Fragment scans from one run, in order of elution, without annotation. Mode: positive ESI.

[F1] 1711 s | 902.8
mass 491.6 | abundance 7.4
mass 603.4 | abundance 100.0
mass 604.5 | abundance 41.5
mass 782.7 | abundance 8.4
mass 823.2 | abundance 7.7
mass 835.1 | abundance 17.9
mass 843.6 | abundance 13.8
mass 859.9 | abundance 10.8
mass 867.1 | abundance 19.7
mass 885.6 | abundance 21.8

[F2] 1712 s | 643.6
mass 331.4 | abundance 17.7
mass 388.6 | abundance 17.3
mass 418.1 | abundance 17.4
mass 463.4 | abundance 17.3
mass 467.2 | abundance 18.1
mass 574.9 | abundance 23.8
mass 583.5 | abundance 23.2
mass 597.5 | abundance 18.8
mass 625.2 | abundance 100.0
mass 643.5 | abundance 35.7

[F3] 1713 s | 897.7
mass 319.3 | abundance 31.2
mass 321.3 | abundance 31.9
mass 599.6 | abundance 6.1
mass 613.4 | abundance 26.4
mass 615.0 | abundance 12.5
mass 615.5 | abundance 24.5
mass 616.5 | abundance 9.9
mass 640.3 | abundance 7.9
mass 641.5 | abundance 100.0
mass 642.4 | abundance 14.2

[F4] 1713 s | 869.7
mass 319.1 | abundance 33.7
mass 613.5 | abundance 51.4
mass 614.5 | abundance 100.0
mass 615.6 | abundance 32.6
mass 665.2 | abundance 12.8
mass 707.6 | abundance 13.4
mass 735.6 | abundance 14.4
mass 825.3 | abundance 15.6
mass 852.8 | abundance 15.7
mass 853.5 | abundance 16.3

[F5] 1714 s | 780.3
mass 295.2 | abundance 2.9
mass 509.1 | abundance 11.9
mass 549.2 | abundance 11.0
mass 660.5 | abundance 2.2
mass 719.4 | abundance 11.7
mass 720.3 | abundance 3.1
mass 762.5 | abundance 2.5
mass 763.1 | abundance 100.0
mass 780.2 | abundance 9.3

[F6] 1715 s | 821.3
mass 611.1 | abundance 4.2
mass 641.2 | abundance 4.1
mass 684.5 | abundance 7.6
mass 701.2 | abundance 16.4
mass 707.1 | abundance 4.7
mass 760.2 | abundance 13.4
mass 761.3 | abundance 100.0
mass 763.0 | abundance 7.3
mass 803.4 | abundance 11.1
mass 821.3 | abundance 78.2

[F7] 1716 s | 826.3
mass 511.9 | abundance 17.9
mass 529.4 | abundance 29.7
mass 544.5 | abundance 19.6
mass 567.2 | abundance 23.5
mass 673.7 | abundance 21.6
mass 723.8 | abundance 26.4
mass 766.3 | abundance 24.9
mass 782.4 | abundance 21.5
mass 807.3 | abundance 28.3
mass 826.5 | abundance 100.0

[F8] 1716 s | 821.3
mass 286.9 | abundance 10.3
mass 701.6 | abundance 22.3
mass 702.3 | abundance 22.2
mass 705.3 | abundance 10.4
mass 761.5 | abundance 100.0
mass 762.3 | abundance 61.3
mass 762.9 | abundance 41.8
mass 763.4 | abundance 59.7
mass 780.2 | abundance 32.9
mass 803.4 | abundance 17.6

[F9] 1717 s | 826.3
mass 469.5 | abundance 35.9
mass 473.5 | abundance 37.1
mass 490.6 | abundance 34.4
mass 529.4 | abundance 79.4
mass 531.2 | abundance 44.5
mass 542.5 | abundance 36.4
mass 639.2 | abundance 100.0
mass 744.5 | abundance 84.4
mass 758.6 | abundance 49.0
mass 809.6 | abundance 59.8

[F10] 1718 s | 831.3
mass 535.4 | abundance 8.1
mass 546.4 | abundance 7.3
mass 559.3 | abundance 7.6
mass 694.3 | abundance 22.9
mass 695.3 | abundance 7.4
mass 762.6 | abundance 13.7
mass 771.4 | abundance 12.8
mass 794.8 | abundance 7.4
mass 813.5 | abundance 7.1
mass 831.3 | abundance 100.0

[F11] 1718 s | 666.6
mass 412.1 | abundance 25.3
mass 453.2 | abundance 12.3
mass 547.3 | abundance 12.1
mass 597.7 | abundance 14.0
mass 606.4 | abundance 100.0
mass 607.4 | abundance 48.2
mass 608.2 | abundance 12.9
mass 635.7 | abundance 12.1
mass 648.4 | abundance 45.8
mass 649.3 | abundance 18.1

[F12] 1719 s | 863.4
mass 460.5 | abundance 3.0
mass 517.2 | abundance 2.9
mass 802.6 | abundance 6.0
mass 803.5 | abundance 14.5
mass 818.6 | abundance 10.0
mass 819.5 | abundance 5.7
mass 827.3 | abundance 3.6
mass 845.2 | abundance 4.2
mass 863.0 | abundance 73.6
mass 863.5 | abundance 100.0

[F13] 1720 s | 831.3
mass 505.5 | abundance 16.8
mass 519.5 | abundance 15.6
mass 643.6 | abundance 22.7
mass 659.7 | abundance 15.9
mass 671.7 | abundance 20.9
mass 684.6 | abundance 22.6
mass 733.6 | abundance 25.3
mass 771.7 | abundance 100.0
mass 787.6 | abundance 16.3
mass 814.3 | abundance 15.4

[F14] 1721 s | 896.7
mass 319.3 | abundance 14.1
mass 594.6 | abundance 1.2
mass 612.8 | abundance 0.9
mass 613.4 | abundance 14.2
mass 616.7 | abundance 0.7
mass 639.5 | abundance 31.9
mass 781.5 | abundance 0.8
mass 797.0 | abundance 1.4
mass 860.8 | abundance 1.1
mass 896.7 | abundance 100.0

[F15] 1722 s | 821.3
mass 643.5 | abundance 8.1
mass 681.2 | abundance 10.3
mass 686.6 | abundance 17.9
mass 703.5 | abundance 10.6
mass 762.4 | abundance 21.7
mass 763.3 | abundance 100.0
mass 764.3 | abundance 12.0
mass 780.5 | abundance 11.9
mass 804.4 | abundance 12.1
mass 805.4 | abundance 15.4

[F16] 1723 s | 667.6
mass 316.9 | abundance 25.2
mass 499.4 | abundance 26.6
mass 525.5 | abundance 26.7
mass 530.9 | abundance 33.3
mass 547.5 | abundance 41.8
mass 599.4 | abundance 25.9
mass 607.3 | abundance 100.0
mass 608.4 | abundance 75.0
mass 609.2 | abundance 25.1
mass 649.4 | abundance 48.1

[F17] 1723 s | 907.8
mass 611.8 | abundance 1.6
mass 625.5 | abundance 8.3
mass 651.5 | abundance 1.6
mass 657.2 | abundance 2.6
mass 671.0 | abundance 1.5
mass 770.5 | abundance 2.5
mass 787.6 | abundance 2.6
mass 847.5 | abundance 29.1
mass 889.5 | abundance 3.1
mass 907.7 | abundance 100.0

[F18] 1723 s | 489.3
mass 253.1 | abundance 15.1
mass 291.1 | abundance 20.7
mass 309.1 | abundance 100.0
mass 310.0 | abundance 5.4
mass 352.7 | abundance 5.5
mass 377.2 | abundance 5.3
mass 420.8 | abundance 7.9
mass 433.2 | abundance 11.4
mass 471.3 | abundance 7.6
mass 489.4 | abundance 31.5

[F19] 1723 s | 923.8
mass 319.2 | abundance 20.1
mass 613.6 | abundance 8.6
mass 627.6 | abundance 10.7
mass 639.4 | abundance 31.7
mass 640.4 | abundance 9.4
mass 641.4 | abundance 100.0
mass 864.5 | abundance 14.0
mass 904.1 | abundance 8.5
mass 906.2 | abundance 10.4
mass 923.6 | abundance 4.7

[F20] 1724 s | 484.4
mass 305.9 | abundance 10.3
mass 307.1 | abundance 5.0
mass 364.3 | abundance 3.9
mass 369.1 | abundance 5.3
mass 411.1 | abundance 100.0
mass 453.2 | abundance 8.1
mass 464.9 | abundance 3.4
mass 466.1 | abundance 12.7
mass 466.9 | abundance 12.6
mass 484.5 | abundance 25.7

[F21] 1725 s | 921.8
mass 319.2 | abundance 2.3
mass 501.5 | abundance 1.2
mass 591.5 | abundance 1.2
mass 633.6 | abundance 1.3
mass 639.5 | abundance 8.0
mass 801.4 | abundance 2.2
mass 861.3 | abundance 13.9
mass 861.8 | abundance 7.1
mass 902.6 | abundance 1.2
mass 921.6 | abundance 100.0

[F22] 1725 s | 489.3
mass 253.0 | abundance 19.9
mass 291.1 | abundance 19.0
mass 292.2 | abundance 4.7
mass 309.0 | abundance 100.0
mass 310.1 | abundance 26.2
mass 377.2 | abundance 3.9
mass 408.4 | abundance 5.0
mass 433.2 | abundance 14.4
mass 434.2 | abundance 5.7
mass 489.3 | abundance 25.0

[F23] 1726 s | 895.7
mass 613.5 | abundance 1.3
mass 638.4 | abundance 1.5
mass 639.7 | abundance 0.7
mass 715.2 | abundance 1.0
mass 835.6 | abundance 2.7
mass 851.6 | abundance 0.8
mass 858.7 | abundance 0.6
mass 895.6 | abundance 100.0
mass 896.1 | abundance 13.6

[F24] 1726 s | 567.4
mass 390.2 | abundance 11.9
mass 400.5 | abundance 12.9
mass 420.2 | abundance 8.5
mass 430.8 | abundance 100.0
mass 434.3 | abundance 10.2
mass 498.8 | abundance 10.9
mass 548.4 | abundance 11.9
mass 549.2 | abundance 17.7
mass 550.3 | abundance 11.1
mass 567.3 | abundance 33.0

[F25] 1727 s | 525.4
mass 378.2 | abundance 13.3
mass 411.1 | abundance 20.1
mass 442.2 | abundance 16.4
mass 443.2 | abundance 20.0
mass 460.4 | abundance 19.1
mass 467.2 | abundance 96.3
mass 481.3 | abundance 14.0
mass 504.5 | abundance 15.4
mass 507.4 | abundance 69.6
mass 525.4 | abundance 100.0

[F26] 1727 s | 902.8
mass 393.5 | abundance 1.4
mass 603.5 | abundance 23.6
mass 606.3 | abundance 1.7
mass 766.4 | abundance 1.9
mass 820.3 | abundance 1.5
mass 829.0 | abundance 1.3
mass 867.4 | abundance 1.5
mass 884.6 | abundance 1.8
mass 885.2 | abundance 1.1
mass 902.4 | abundance 100.0

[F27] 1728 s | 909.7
mass 613.6 | abundance 13.4
mass 625.5 | abundance 1.7
mass 626.3 | abundance 7.5
mass 639.5 | abundance 1.7
mass 653.5 | abundance 4.2
mass 704.6 | abundance 4.3
mass 756.6 | abundance 1.9
mass 849.5 | abundance 9.0
mass 891.6 | abundance 4.3
mass 909.6 | abundance 100.0

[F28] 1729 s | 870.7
mass 319.3 | abundance 7.3
mass 591.6 | abundance 1.6
mass 613.5 | abundance 38.7
mass 614.4 | abundance 2.4
mass 750.5 | abundance 2.8
mass 760.3 | abundance 3.3
mass 788.7 | abundance 2.4
mass 810.1 | abundance 1.8
mass 811.7 | abundance 2.2
mass 870.7 | abundance 100.0

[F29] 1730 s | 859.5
mass 487.3 | abundance 32.1
mass 545.4 | abundance 2.4
mass 557.2 | abundance 2.4
mass 563.4 | abundance 3.2
mass 631.4 | abundance 2.5
mass 671.3 | abundance 3.7
mass 685.4 | abundance 2.2
mass 799.5 | abundance 3.5
mass 840.9 | abundance 3.7
mass 859.5 | abundance 100.0

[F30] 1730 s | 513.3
mass 376.7 | abundance 29.5
mass 377.3 | abundance 19.2
mass 398.6 | abundance 19.0
mass 411.1 | abundance 92.3
mass 412.3 | abundance 97.7
mass 453.2 | abundance 41.7
mass 467.2 | abundance 35.9
mass 471.0 | abundance 23.6
mass 495.4 | abundance 38.8
mass 513.5 | abundance 100.0

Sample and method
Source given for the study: sea water
Mass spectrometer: TSQ Vantage (Thermo Scientific)
Sample: setting: coastal bay, surface water; method: reverse phase LC, TSQ Vantage SRM, ESI; material: surface seawater
Title: MetaboLights MTBLS293 - GNPS Metabolites from surface seawater collected in Narragansett Bay
